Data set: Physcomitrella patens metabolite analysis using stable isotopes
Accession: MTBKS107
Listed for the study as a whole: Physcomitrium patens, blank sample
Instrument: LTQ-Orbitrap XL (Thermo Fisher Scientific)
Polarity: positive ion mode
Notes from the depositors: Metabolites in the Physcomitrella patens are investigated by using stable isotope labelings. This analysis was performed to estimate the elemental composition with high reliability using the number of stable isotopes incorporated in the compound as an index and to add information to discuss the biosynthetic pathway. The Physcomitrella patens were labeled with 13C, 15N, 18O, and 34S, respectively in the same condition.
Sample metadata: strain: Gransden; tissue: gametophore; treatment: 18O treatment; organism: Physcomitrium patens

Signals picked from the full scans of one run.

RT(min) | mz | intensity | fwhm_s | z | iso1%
6.04 | 489.115 | 5.7e4 | 9 | - | -
6.04 | 263.101 | 5.5e4 | 11 | - | -
6.04 | 148.065 | 5.3e4 | 13 | - | -
6.04 | 221.113 | 4.6e4 | 15 | - | -
6.04 | 176.103 | 4.0e4 | 9 | - | -
6.04 | 105.074 | 3.8e4 | 9 | - | -
6.04 | 148.068 | 3.7e4 | 11 | - | -
6.04 | 511.977 | 2.6e4 | 9 | - | -
6.04 | 604.220 | 2.5e4 | 10 | - | -
6.04 | 360.080 | 2.4e4 | 7 | - | -
6.04 | 357.250 | 2.2e4 | 13 | - | -
6.04 | 353.156 | 2.2e4 | 9 | - | -
6.04 | 197.977 | 2.1e4 | 11 | - | -
6.07 | 141.959 | 1.5e5 | 17 | - | -
6.07 | 182.985 | 1.4e5 | 19 | 1 | 6
6.07 | 296.134 | 8.7e4 | 9 | - | -
6.07 | 279.988 | 7.3e4 | 13 | - | -
6.07 | 279.048 | 7.0e4 | 13 | - | -
6.07 | 158.961 | 6.8e4 | 23 | - | -
6.07 | 158.003 | 5.3e4 | 21 | - | -
6.07 | 266.980 | 4.9e4 | 8 | - | -
6.07 | 262.001 | 4.1e4 | 8 | - | -
6.07 | 331.959 | 3.8e4 | 15 | - | -
6.07 | 262.108 | 3.4e4 | 13 | - | -
6.07 | 420.119 | 3.4e4 | 9 | - | -
6.07 | 400.030 | 3.4e4 | 8 | - | -
6.07 | 401.038 | 3.2e4 | 8 | - | -
6.07 | 318.951 | 3.1e4 | 8 | - | -
6.07 | 265.972 | 2.7e4 | 8 | - | -
6.07 | 422.123 | 2.7e4 | 9 | - | -
6.07 | 248.088 | 2.3e4 | 9 | - | -
6.07 | 179.055 | 2.3e4 | 13 | - | -
6.07 | 204.985 | 2.1e4 | 13 | - | -
6.07 | 201.992 | 2.1e4 | 35 | - | -
6.07 | 134.081 | 2.0e4 | 15 | - | -
6.07 | 167.055 | 2.0e4 | 8 | - | -
6.10 | 261.037 | 1.1e5 | 12 | 1 | 9
6.10 | 332.967 | 8.5e4 | 13 | - | -
6.10 | 434.187 | 7.5e4 | 8 | - | -
6.10 | 346.134 | 7.3e4 | 8 | - | -
